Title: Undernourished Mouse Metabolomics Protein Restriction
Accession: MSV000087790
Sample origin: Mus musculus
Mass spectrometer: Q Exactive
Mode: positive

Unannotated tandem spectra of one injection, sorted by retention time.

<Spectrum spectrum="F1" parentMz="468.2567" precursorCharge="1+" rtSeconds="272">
<mz>344.1778 468.2558 285.1638 211.1260 343.1701 225.1416 270.1404 271.1484 269.1327 212.1337 121.0904 283.1487 226.1502 120.0826 164.0730 197.1098 180.1037 108.0824</mz>
<intensity>1000 827 535 265 176 158 134 121 115 112 57 54 42 36 28 28 27 26</intensity>
</Spectrum>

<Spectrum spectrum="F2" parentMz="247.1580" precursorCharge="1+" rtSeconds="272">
<mz>229.1467 147.1192 81.0711 105.0714 165.1301 119.0877 123.1188 175.1141 157.1037 91.0556 67.0553 121.1030 79.0554 69.0708 97.0663 193.1255 211.1357 133.1029</mz>
<intensity>1000 541 288 254 230 171 162 147 140 134 110 101 89 87 86 77 75 66</intensity>
</Spectrum>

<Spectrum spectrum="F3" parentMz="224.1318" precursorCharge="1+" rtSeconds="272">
<mz>224.1312 93.0713 165.0571 121.0666 79.0553 91.0555 58.0662 73.0659 60.0818 119.0513 126.0238 95.0505 113.9653 200.9754 71.0502 159.9713 77.0396 155.9769</mz>
<intensity>1000 668 408 275 206 168 167 112 96 75 55 54 53 50 42 37 32 28</intensity>
</Spectrum>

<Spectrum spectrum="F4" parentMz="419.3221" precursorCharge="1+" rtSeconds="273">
<mz>71.0866 149.0256 85.1025 57.0710 127.1501 76.9170 401.0844 167.0359 355.0060 98.0548 77.0168 51.0377</mz>
<intensity>1000 783 512 499 81 39 37 33 30 28 26 22</intensity>
</Spectrum>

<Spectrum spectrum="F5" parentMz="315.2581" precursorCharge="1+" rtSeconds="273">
<mz>203.1312 121.1032 139.1137 69.0709 259.1938 81.0710 93.0715 97.1026 95.0872 123.0458 67.0553 107.0869 55.0553 111.1184 79.0554 57.0710 83.0505 269.1020</mz>
<intensity>1000 639 586 398 370 332 308 246 176 145 143 138 134 126 119 110 101 98</intensity>
</Spectrum>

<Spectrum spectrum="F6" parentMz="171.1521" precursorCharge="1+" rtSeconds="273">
<mz>72.0455 89.0722 171.1515 83.0867 55.0553 111.0823 148.9791 93.0714 100.1132 107.0871 69.0708 130.9680 125.0985 87.0361</mz>
<intensity>1000 911 788 341 233 82 69 57 53 46 42 40 39 38</intensity>
</Spectrum>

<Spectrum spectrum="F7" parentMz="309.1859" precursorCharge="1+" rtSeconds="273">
<mz>166.0888 126.0933 83.0867 55.0553 184.1000 138.0938 291.1742 147.0459 95.0870 81.0712 273.1881 105.0714 309.1835 93.0710 79.0554 169.1784 119.0867 219.9902</mz>
<intensity>1000 796 735 582 484 442 250 143 120 98 82 71 67 66 64 60 60 57</intensity>
</Spectrum>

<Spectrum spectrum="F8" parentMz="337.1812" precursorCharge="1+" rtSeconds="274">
<mz>164.0730 182.0839 136.0778 124.0776 96.0822 79.0551 166.0883</mz>
<intensity>1000 778 558 186 49 27 22</intensity>
</Spectrum>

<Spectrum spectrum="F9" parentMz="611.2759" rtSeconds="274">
<mz>345.1846 478.2698 126.0238 166.0889 514.2904 285.1637 124.0777 55.0553 98.0616 335.2429 344.1742 70.0664 180.1042 460.2595 486.2663 83.0868 470.2743 317.2303</mz>
<intensity>1000 625 492 345 305 253 251 241 231 224 186 185 183 182 179 174 174 168</intensity>
</Spectrum>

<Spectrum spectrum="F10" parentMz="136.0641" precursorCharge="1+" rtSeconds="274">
<mz>136.0639 91.0556 118.0670 119.0366 94.0415 119.0507 122.1517 54.0496</mz>
<intensity>1000 197 143 54 24 22 15 11</intensity>
</Spectrum>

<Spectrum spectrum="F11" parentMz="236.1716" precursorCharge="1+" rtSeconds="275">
<mz>104.0723 236.1705 56.0506 171.1227 133.1066 105.0747 86.0978 143.0919 87.1006 107.0539</mz>
<intensity>1000 495 446 205 158 143 129 67 56 55</intensity>
</Spectrum>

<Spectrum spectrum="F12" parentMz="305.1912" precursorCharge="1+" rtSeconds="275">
<mz>180.1045 138.0934 120.0825 166.0888 305.1906 245.1677 124.0775 121.0903 108.0823 95.0868 162.0937 55.0553 83.0867 67.0554 164.0728 110.0979 245.1318 126.0930</mz>
<intensity>1000 142 118 106 89 70 70 66 65 51 46 44 42 38 33 29 29 26</intensity>
</Spectrum>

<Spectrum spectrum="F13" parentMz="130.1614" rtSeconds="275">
<mz>130.1610 88.1134 74.0248 74.0975 57.0709 87.0053 84.0821 85.0661 84.0456 113.9654 86.0976 67.0551</mz>
<intensity>1000 643 130 85 72 66 55 29 29 27 26 13</intensity>
</Spectrum>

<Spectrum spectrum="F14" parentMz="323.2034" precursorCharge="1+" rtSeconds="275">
<mz>108.0824 168.1043 164.0733 180.1044 182.0840 136.0780 124.0773 305.1887 166.0884 95.0867 120.0826 245.1695 67.0554 277.3408 82.9808 69.0349 74.9539</mz>
<intensity>1000 958 561 546 400 274 246 210 152 84 76 68 65 62 54 50 48</intensity>
</Spectrum>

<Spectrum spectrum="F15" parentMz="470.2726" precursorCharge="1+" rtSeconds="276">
<mz>470.2716 345.1855 166.0888 83.0867 55.0553 285.1641 126.0933 180.1049 152.0730 124.0776 108.0824 213.1420 178.0888 225.1407 134.0984 212.1337 148.0774 211.1264</mz>
<intensity>1000 553 249 242 225 124 114 102 98 93 64 54 52 47 44 41 37 33</intensity>
</Spectrum>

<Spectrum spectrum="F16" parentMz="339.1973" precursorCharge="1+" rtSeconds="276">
<mz>164.0730 182.0839 136.0777 55.0553 126.0932 83.0866 124.0775 289.1590 152.0732</mz>
<intensity>1000 832 619 65 56 55 28 27 27</intensity>
</Spectrum>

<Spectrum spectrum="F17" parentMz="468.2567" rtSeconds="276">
<mz>344.1779 468.2553 285.1629 343.1694 211.1254 271.1489 466.2196 180.1028 225.1414 202.9614 192.9588 69.9981</mz>
<intensity>1000 722 417 244 187 89 80 79 75 67 62 60</intensity>
</Spectrum>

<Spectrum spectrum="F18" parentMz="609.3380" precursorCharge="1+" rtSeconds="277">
<mz>466.2399 591.3256 344.1775 609.3380 343.1699 299.1436 285.1633 359.1671 467.2485 211.1261 271.1475 468.2567 348.2115 212.1340 108.0823 335.2023 438.2073 180.1043</mz>
<intensity>1000 810 468 331 328 309 242 171 165 164 158 147 130 128 107 106 102 95</intensity>
</Spectrum>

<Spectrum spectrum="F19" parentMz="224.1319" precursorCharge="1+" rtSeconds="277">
<mz>224.1313 93.0712 165.0570 121.0666 79.0553 91.0555 58.0662 119.0511 60.0819 95.0505 113.9654 200.9752 155.9771 73.0658 105.0465 71.0503 103.0558 126.0235</mz>
<intensity>1000 723 417 224 223 195 150 109 94 69 58 43 42 40 35 30 29 27</intensity>
</Spectrum>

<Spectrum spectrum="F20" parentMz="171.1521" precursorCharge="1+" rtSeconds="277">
<mz>171.1515 72.0455 89.0722 83.0868 55.0554 111.0822 148.9798 89.9412 125.0983 100.1134 69.0709 129.8233 71.9302 72.0818</mz>
<intensity>1000 989 849 274 230 120 88 68 56 46 45 39 38 35</intensity>
</Spectrum>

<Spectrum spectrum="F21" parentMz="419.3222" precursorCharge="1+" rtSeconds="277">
<mz>71.0866 149.0256 57.0709 85.1024 127.1501 294.1369 167.0356 53.0032 156.8463 177.8157</mz>
<intensity>1000 864 561 517 132 39 31 30 30 29</intensity>
</Spectrum>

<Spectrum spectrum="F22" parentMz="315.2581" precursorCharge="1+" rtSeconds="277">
<mz>203.1308 139.1140 121.1033 259.1938 81.0710 69.0710 93.0715 55.0554 79.0553 83.0503 95.0870 107.0871 97.0664 57.0710 97.1026 67.0554 133.0667 111.1185</mz>
<intensity>1000 621 500 443 383 318 307 188 183 154 148 143 141 131 130 125 121 88</intensity>
</Spectrum>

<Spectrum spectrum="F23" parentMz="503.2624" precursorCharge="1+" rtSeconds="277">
<mz>272.1318 138.0934 107.0507 366.1749 503.2624 254.1212 154.0886 212.1100 260.1317 200.1099 397.2161 94.0666 120.0829 166.0889 136.0778 257.1083 79.0553</mz>
<intensity>1000 273 246 231 83 70 54 49 46 36 36 33 28 25 21 20 20</intensity>
</Spectrum>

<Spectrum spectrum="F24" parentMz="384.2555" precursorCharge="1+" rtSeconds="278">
<mz>182.0838 164.0730 136.0777 301.2215 83.0866 183.1189 265.1990 180.1041 155.0877 156.8584 93.0707</mz>
<intensity>1000 992 448 47 35 32 32 30 29 22 20</intensity>
</Spectrum>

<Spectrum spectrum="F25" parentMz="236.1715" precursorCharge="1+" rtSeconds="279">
<mz>104.0722 236.1705 56.0505 133.1061 86.0976 105.0747 171.1220 135.0855 107.0534 87.0639 87.1011</mz>
<intensity>1000 337 269 148 128 127 120 82 62 52 45</intensity>
</Spectrum>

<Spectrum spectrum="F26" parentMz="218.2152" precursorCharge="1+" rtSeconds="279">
<mz>218.2148 70.0662 88.0770 106.0876 200.2039 57.0709 71.0865 102.0931 201.1147 194.9842 138.9032 128.9526</mz>
<intensity>1000 133 116 77 76 68 45 38 26 25 21 19</intensity>
</Spectrum>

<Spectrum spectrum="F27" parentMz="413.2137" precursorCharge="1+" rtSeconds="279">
<mz>272.1320 98.0614 413.2130 70.0662 212.1100 107.0507 196.1147 142.0887 288.1277 150.0933 198.0945 179.0983 177.1960</mz>
<intensity>1000 272 154 147 67 52 46 46 43 33 24 24 21</intensity>
</Spectrum>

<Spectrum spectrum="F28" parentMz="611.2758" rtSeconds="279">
<mz>593.3427 468.2555 344.1778 285.1638 126.0240 345.1862 478.2679 343.1712 180.1052 55.0554 83.0870 301.1591 335.2409 514.2893 460.2580 245.1314 225.1415 166.0885</mz>
<intensity>1000 979 786 396 377 370 343 334 308 286 265 250 229 200 196 189 171 161</intensity>
</Spectrum>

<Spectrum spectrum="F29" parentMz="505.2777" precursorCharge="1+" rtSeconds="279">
<mz>168.1044 107.0507 108.0824 399.2334 505.2768 274.1477 150.0936 214.1255 275.1794 293.1902 272.1319 83.0867 273.1358 126.0930 233.1673 180.1046 79.0554 55.0553</mz>
<intensity>1000 821 689 643 562 404 297 257 246 240 183 101 99 97 91 83 67 56</intensity>
</Spectrum>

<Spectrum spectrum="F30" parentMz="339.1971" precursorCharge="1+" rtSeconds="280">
<mz>164.0730 182.0839 136.0778 55.0552 83.0868 123.1196</mz>
<intensity>1000 775 689 80 64 27</intensity>
</Spectrum>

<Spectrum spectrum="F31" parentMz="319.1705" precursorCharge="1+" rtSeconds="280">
<mz>148.0779 166.0887 194.0841 273.1635 106.0667 301.1590 134.0620 124.0776 176.0732 135.0699 132.0827 291.1740 319.1690 149.0857 231.1524 107.0746 136.0778 120.0824</mz>
<intensity>1000 813 395 233 169 165 132 64 64 54 54 43 42 36 34 31 31 30</intensity>
</Spectrum>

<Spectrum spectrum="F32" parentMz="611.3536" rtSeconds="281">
<mz>593.3415 344.1770 468.2568 126.0237 611.3527 478.2702 345.1859 285.1651 83.0868 343.1710 55.0553 514.2890 335.2419 301.1585 180.1043 166.0885 211.1265 245.1317</mz>
<intensity>1000 979 874 648 608 533 491 451 423 386 332 330 308 302 272 235 222 217</intensity>
</Spectrum>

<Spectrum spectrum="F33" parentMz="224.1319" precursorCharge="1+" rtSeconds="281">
<mz>224.1313 93.0713 165.0570 121.0666 79.0554 91.0556 58.0662 119.0510 60.0819 95.0505 155.9773 113.9654 73.0658 53.0396 105.0461 126.0240 141.9607 77.0396</mz>
<intensity>1000 688 388 237 229 205 137 79 74 67 61 57 40 33 32 30 30 29</intensity>
</Spectrum>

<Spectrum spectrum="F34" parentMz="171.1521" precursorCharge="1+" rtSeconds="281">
<mz>171.1517 89.0722 72.0455 83.0865 55.0553 89.9410 111.0821 142.1486 148.9788 130.9690 93.0710 125.0977 107.0867 113.0606 54.0149</mz>
<intensity>1000 953 930 288 219 79 75 63 58 51 48 47 38 32 31</intensity>
</Spectrum>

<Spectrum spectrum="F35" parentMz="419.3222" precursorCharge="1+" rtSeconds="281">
<mz>71.0866 149.0255 85.1024 57.0710 127.1504 198.9118 107.0874 369.8165 123.8891 327.8323 111.0813 92.9549 75.8983</mz>
<intensity>1000 939 523 517 75 35 34 34 33 32 31 31 28</intensity>
</Spectrum>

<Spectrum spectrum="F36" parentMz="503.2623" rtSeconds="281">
<mz>272.1317 107.0507 366.1749 138.0934 503.2623 260.1318 154.0886 254.1209 212.1101 200.1095 94.0665 397.2159 120.0825 79.0552 136.0775 179.0964 257.1082</mz>
<intensity>1000 353 341 333 101 87 73 67 44 43 42 36 31 29 27 27 25</intensity>
</Spectrum>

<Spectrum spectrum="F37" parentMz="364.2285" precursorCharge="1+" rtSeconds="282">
<mz>148.0778 166.0887 319.1694 301.1589 194.0839 273.1633 106.0667 134.0619 291.1747 176.0732 124.0775 135.0700 132.0824 231.1528 149.0855 136.0778 259.1485 108.0824</mz>
<intensity>1000 859 548 411 373 199 92 82 77 61 54 37 36 32 31 25 23 22</intensity>
</Spectrum>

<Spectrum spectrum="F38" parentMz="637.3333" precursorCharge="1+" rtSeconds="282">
<mz>148.0779 166.0887 319.1698 194.0840 301.1584 273.1644 106.0669 291.1739 124.0773 135.0699 259.1468 132.0822 134.0625 120.0827 149.0850 345.3607 108.0822 231.1535</mz>
<intensity>1000 831 688 334 322 187 106 75 63 53 51 44 44 39 37 37 37 33</intensity>
</Spectrum>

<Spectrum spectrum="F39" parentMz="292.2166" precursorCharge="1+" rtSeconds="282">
<mz>99.0455 71.0502 117.0564 221.1566 239.1674 87.0454 95.0871 123.0821 67.0554 69.0709 115.0408 81.0711 175.1506 119.0870 105.0714 79.0553 91.0557 139.0775</mz>
<intensity>1000 597 457 334 316 312 209 207 197 185 183 137 131 111 108 102 101 86</intensity>
</Spectrum>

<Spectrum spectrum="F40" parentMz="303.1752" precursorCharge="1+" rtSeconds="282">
<mz>180.1045 124.0775 138.0931 120.0824 96.0822 303.1747 121.0903 79.0552 110.0979 162.0936 136.1143</mz>
<intensity>1000 271 104 103 80 73 67 29 24 23 23</intensity>
</Spectrum>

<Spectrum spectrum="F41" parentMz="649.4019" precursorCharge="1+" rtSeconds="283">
<mz>86.0976 136.0777 72.0818 171.1152 249.1633 143.1198 277.1584 649.3974 284.2013 447.2647 419.2719 239.1790 203.1416 366.2075 560.3514 185.1311 91.0555 479.2936</mz>
<intensity>1000 841 490 267 215 186 113 110 96 95 75 69 61 61 55 52 46 46</intensity>
</Spectrum>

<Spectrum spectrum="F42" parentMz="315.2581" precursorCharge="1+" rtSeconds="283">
<mz>203.1303 121.1029 139.1137 259.1945 81.0710 93.0713 69.0709 97.1025 95.0868 55.0553 269.1032 131.0874 67.0556 97.0661 57.0709 149.0981 83.0500 157.1246</mz>
<intensity>1000 735 547 406 372 328 299 259 208 149 142 115 106 104 98 94 90 88</intensity>
</Spectrum>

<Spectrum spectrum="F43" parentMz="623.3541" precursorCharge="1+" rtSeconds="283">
<mz>466.2395 591.3256 299.1462 343.1692 344.1762 211.1257 271.1116 348.2118 301.1575 467.2462 335.2023 180.1048 468.2567 438.2107 285.1646 394.2148 120.0838 285.1295</mz>
<intensity>1000 688 255 226 158 141 136 134 131 129 109 102 96 93 84 79 68 68</intensity>
</Spectrum>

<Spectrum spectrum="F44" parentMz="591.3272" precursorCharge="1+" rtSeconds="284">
<mz>344.1774 591.3264 343.1700 285.1632 211.1266 164.0725 271.1480 136.0777 225.1419 467.2495 212.1333 283.1486 180.1049 468.2575 121.0907 270.1411 325.1596 81.0712</mz>
<intensity>1000 879 724 399 207 194 192 181 164 142 130 100 85 84 57 56 54 53</intensity>
</Spectrum>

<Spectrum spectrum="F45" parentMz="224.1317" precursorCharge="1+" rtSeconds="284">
<mz>224.1313 93.0713 165.0570 121.0666 79.0553 91.0556 58.0661 119.0508 60.0819 113.9655 95.0506 155.9767 200.9755 103.0557 77.0396 177.9590 126.0238 73.0657</mz>
<intensity>1000 700 416 249 212 179 127 86 81 63 53 45 42 32 28 27 26 22</intensity>
</Spectrum>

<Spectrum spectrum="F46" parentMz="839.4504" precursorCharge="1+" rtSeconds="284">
<mz>136.0777 86.0976 518.3041 129.1042 84.0822 252.1269 87.0456 73.0295 83.0503 292.1335 227.1784 405.2162 70.0661 591.0065 723.4050 160.0995 171.0776 133.0513</mz>
<intensity>1000 356 147 81 78 78 73 57 55 51 46 44 44 41 41 41 40 39</intensity>
</Spectrum>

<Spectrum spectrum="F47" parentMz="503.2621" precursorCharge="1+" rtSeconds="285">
<mz>272.1317 138.0933 366.1749 107.0507 503.2602 154.0885 260.1317 254.1211 94.0665 200.1099 212.1095 397.2174 257.1082 136.0775 166.0890 179.0966 120.0825</mz>
<intensity>1000 444 396 379 105 98 86 58 48 46 37 36 35 29 25 22 20</intensity>
</Spectrum>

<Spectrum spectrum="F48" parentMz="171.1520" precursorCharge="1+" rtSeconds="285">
<mz>72.0454 89.0722 171.1514 83.0866 55.0553 111.0821 148.9789 93.0713 100.1133 107.0873 89.9407 125.0976 130.9682 55.0529</mz>
<intensity>1000 801 801 317 156 83 80 51 51 50 43 40 35 23</intensity>
</Spectrum>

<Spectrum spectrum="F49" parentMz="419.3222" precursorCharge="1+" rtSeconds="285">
<mz>71.0865 149.0256 57.0709 85.1024 127.1499 121.0301 243.0785 177.9463 84.9410</mz>
<intensity>1000 915 560 495 66 62 35 31 31</intensity>
</Spectrum>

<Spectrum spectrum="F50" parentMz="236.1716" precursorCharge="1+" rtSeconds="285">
<mz>104.0721 56.0505 236.1699 171.1223 86.0976 133.1063 105.0751 87.0638 107.0541 153.8392 196.9023</mz>
<intensity>1000 319 314 190 151 113 112 62 57 56 48</intensity>
</Spectrum>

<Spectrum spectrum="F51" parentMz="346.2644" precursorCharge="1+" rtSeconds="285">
<mz>60.0454 346.2627 211.1359 142.1249 173.1193 293.2144 130.1246 160.1358 196.1357 99.0818 95.0868 311.0959 55.0554 109.1030 67.0552 328.2530 139.1138 71.0865</mz>
<intensity>1000 238 155 104 89 85 75 66 62 59 54 54 53 47 47 45 45 44</intensity>
</Spectrum>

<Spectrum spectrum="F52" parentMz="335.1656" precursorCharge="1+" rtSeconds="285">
<mz>257.1319 303.1379 229.1364 285.1276 166.0885 243.1151 201.1417 97.0670 239.2035</mz>
<intensity>1000 701 283 271 138 75 60 54 52</intensity>
</Spectrum>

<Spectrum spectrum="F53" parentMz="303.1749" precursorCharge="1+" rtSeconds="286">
<mz>180.1044 124.0775 257.1318 229.1364 285.1278 96.0822 120.0824 138.0934 303.1747 121.0904 79.0554 110.0982 162.0933 81.0584 106.0666 81.0711 243.1151</mz>
<intensity>1000 276 191 93 92 85 78 77 73 43 34 22 22 22 21 20 20</intensity>
</Spectrum>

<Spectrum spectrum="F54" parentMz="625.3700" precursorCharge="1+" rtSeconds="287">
<mz>593.3430 468.2551 344.1773 285.1642 301.1595 343.1707 83.0867 225.1419 211.1257 245.1315 55.0553 271.1483 329.1527 283.1479 180.1044 212.1334 186.1759 422.8993</mz>
<intensity>1000 893 746 474 251 189 184 171 167 157 145 125 93 82 81 74 68 63</intensity>
</Spectrum>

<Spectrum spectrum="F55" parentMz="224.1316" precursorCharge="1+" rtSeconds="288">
<mz>224.1311 93.0712 165.0569 79.0553 121.0664 91.0555 58.0661 60.0818 119.0511 95.0504 113.9652 200.9748 103.0554 155.9768 77.0396 159.9715 105.0462 141.9603</mz>
<intensity>1000 739 382 260 231 177 158 107 83 56 47 46 43 41 41 33 32 30</intensity>
</Spectrum>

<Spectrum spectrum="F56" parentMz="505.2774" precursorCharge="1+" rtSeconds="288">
<mz>168.1044 107.0507 399.2332 108.0823 505.2765 274.1477 150.0936 275.1790 214.1257 293.1902 233.1682 83.0867 272.1318 180.1044 126.0930 55.0552 79.0553 273.1343</mz>
<intensity>1000 771 766 638 415 393 300 268 252 245 87 85 83 82 76 60 47 45</intensity>
</Spectrum>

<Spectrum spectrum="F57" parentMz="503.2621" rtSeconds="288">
<mz>272.1317 138.0933 107.0508 366.1746 503.2604 260.1322 254.1206 154.0882 397.2182 200.1095 94.0663 93.0712 79.0551 212.1105 136.0778 374.9124 70.8865</mz>
<intensity>1000 377 297 284 107 81 75 55 46 31 31 26 26 26 22 22 20</intensity>
</Spectrum>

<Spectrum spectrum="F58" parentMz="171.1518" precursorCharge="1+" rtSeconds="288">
<mz>72.0454 171.1516 89.0722 83.0866 55.0553 148.9793 111.0822 100.1135 130.9686 81.0714 89.9409 77.9519 107.0874 113.1085 67.0551 69.0708</mz>
<intensity>1000 950 860 309 277 76 71 62 58 41 38 32 31 31 30 29</intensity>
</Spectrum>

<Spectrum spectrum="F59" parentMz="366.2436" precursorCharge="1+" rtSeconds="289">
<mz>321.1853 108.0824 150.0936 168.1043 303.1741 178.0889 83.0867 126.0932 136.0777 196.0994 55.0553 275.1782 293.1894 225.1157 81.0709 313.1155 95.0871 109.0304</mz>
<intensity>1000 826 797 732 628 441 353 333 300 271 219 202 165 108 67 66 61 53</intensity>
</Spectrum>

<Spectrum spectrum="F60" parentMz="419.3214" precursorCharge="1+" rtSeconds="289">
<mz>71.0866 149.0255 85.1024 57.0710 127.1506 168.1043 176.9998 181.0703 273.2635 130.9131 90.8976</mz>
<intensity>1000 895 604 551 67 37 36 36 30 29 27</intensity>
</Spectrum>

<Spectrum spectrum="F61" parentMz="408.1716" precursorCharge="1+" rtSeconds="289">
<mz>105.0350 107.0507 267.0899 69.0346 127.0408 249.0802 231.0678 95.0504 95.0867</mz>
<intensity>1000 317 214 62 54 45 37 36 20</intensity>
</Spectrum>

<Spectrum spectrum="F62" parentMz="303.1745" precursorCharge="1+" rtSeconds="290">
<mz>180.1045 124.0776 285.1280 257.1324 150.0934 138.0930 96.0822 83.0868 303.1730 108.0822 121.0901 243.1160 120.0822 126.0934 229.1363 110.0986 136.0777 81.0585</mz>
<intensity>1000 276 171 164 100 92 81 66 62 60 47 41 41 40 40 38 36 31</intensity>
</Spectrum>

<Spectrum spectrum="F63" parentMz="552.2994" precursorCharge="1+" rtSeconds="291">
<mz>136.0777 252.1265 281.1532 397.2015 86.0976 119.0508 91.0556 72.0818 73.0294 128.1087 319.1700 121.0668 323.1634 117.0562 264.1268</mz>
<intensity>1000 302 218 128 99 98 93 69 68 55 55 45 34 32 26</intensity>
</Spectrum>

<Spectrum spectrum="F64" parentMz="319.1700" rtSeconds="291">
<mz>148.0778 166.0887 194.0842 273.1630 301.1588 134.0619 106.0667 124.0777 176.0733 135.0700 132.0824 149.0859 319.1681 291.1745 108.0824 120.0821 107.0744 79.0553</mz>
<intensity>1000 886 312 267 195 135 94 72 70 55 52 50 46 46 39 32 30 29</intensity>
</Spectrum>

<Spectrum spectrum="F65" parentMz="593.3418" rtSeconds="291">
<mz>344.1774 593.3414 343.1695 285.1637 164.0728 136.0777 211.1257 225.1420 468.2559 212.1339 271.1469 270.1393 469.2619 269.1324 283.1479 83.0866 345.1791 180.1045</mz>
<intensity>1000 816 489 401 160 136 136 121 112 104 98 93 56 56 54 53 48 48</intensity>
</Spectrum>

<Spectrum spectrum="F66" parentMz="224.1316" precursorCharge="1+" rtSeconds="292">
<mz>224.1312 93.0712 165.0570 79.0553 121.0665 91.0556 58.0662 60.0818 119.0509 95.0504 113.9654 155.9769 200.9754 159.9717 141.9602 97.9702 105.0461 103.0558</mz>
<intensity>1000 695 424 251 223 186 118 97 83 55 53 44 39 36 35 32 30 27</intensity>
</Spectrum>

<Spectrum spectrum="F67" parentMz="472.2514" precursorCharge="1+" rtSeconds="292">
<mz>180.1044 347.1649 303.1743 124.0773 138.0932 472.2498 108.0458 168.0679 120.0823 136.1139 162.0939 134.0986</mz>
<intensity>1000 281 209 107 72 67 66 57 39 21 21 21</intensity>
</Spectrum>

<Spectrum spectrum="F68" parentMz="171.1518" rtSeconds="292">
<mz>89.0722 171.1517 72.0454 83.0867 55.0553 148.9792 100.1136 107.0869 111.0821 113.1095 55.0593 130.9680</mz>
<intensity>1000 968 919 337 253 75 64 52 50 43 40 40</intensity>
</Spectrum>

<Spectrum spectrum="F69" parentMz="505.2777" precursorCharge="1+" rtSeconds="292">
<mz>168.1040 107.0507 399.2332 108.0822 505.2744 274.1465 150.0938 214.1254 293.1897 272.1313 275.1790 273.1339 83.0867 95.0867 166.0883 126.0931 79.0551 339.2058</mz>
<intensity>1000 949 791 738 438 390 322 303 254 185 173 126 122 119 97 95 84 80</intensity>
</Spectrum>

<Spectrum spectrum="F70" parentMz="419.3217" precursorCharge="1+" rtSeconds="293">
<mz>71.0866 149.0254 85.1023 57.0710 121.0299 127.1502 151.2002 159.2043 104.9016 96.8870</mz>
<intensity>1000 912 511 469 47 46 36 31 30 29</intensity>
</Spectrum>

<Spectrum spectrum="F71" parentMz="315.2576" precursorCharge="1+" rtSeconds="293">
<mz>203.1306 139.1136 121.1030 81.0711 259.1949 69.0709 93.0713 95.0871 79.0553 97.1025 97.0662 55.0552 107.0869 185.1189 83.0504 269.1028 167.1091 67.0552</mz>
<intensity>1000 621 611 387 383 342 313 170 154 147 129 128 117 109 109 86 84 82</intensity>
</Spectrum>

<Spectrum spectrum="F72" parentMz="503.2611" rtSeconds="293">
<mz>272.1318 138.0934 366.1739 107.0506 154.0886 254.1203 260.1310 503.2604 200.1105 379.1351 397.2192 91.0558 127.9502 124.9140</mz>
<intensity>1000 390 264 259 83 83 82 70 60 44 38 31 31 31</intensity>
</Spectrum>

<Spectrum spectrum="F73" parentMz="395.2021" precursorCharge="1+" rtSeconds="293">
<mz>271.1236 395.2010 272.1318 226.1261 212.1100 124.0773 198.0946 120.0825 270.1174 358.4086 293.8759 107.0505 207.1201 55.0552 208.7623 121.0901</mz>
<intensity>1000 787 678 400 276 209 148 140 59 46 45 44 44 39 39 37</intensity>
</Spectrum>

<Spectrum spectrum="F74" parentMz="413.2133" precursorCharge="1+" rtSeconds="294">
<mz>272.1317 288.1268 124.0776 164.0730 107.0507 290.1423 182.0838 126.0933 136.0776 166.0887 83.0867 212.1105 413.2140 55.0552 96.0824 254.1214 138.0935 395.2032</mz>
<intensity>1000 567 390 229 197 127 120 114 108 106 101 96 94 91 80 76 73 72</intensity>
</Spectrum>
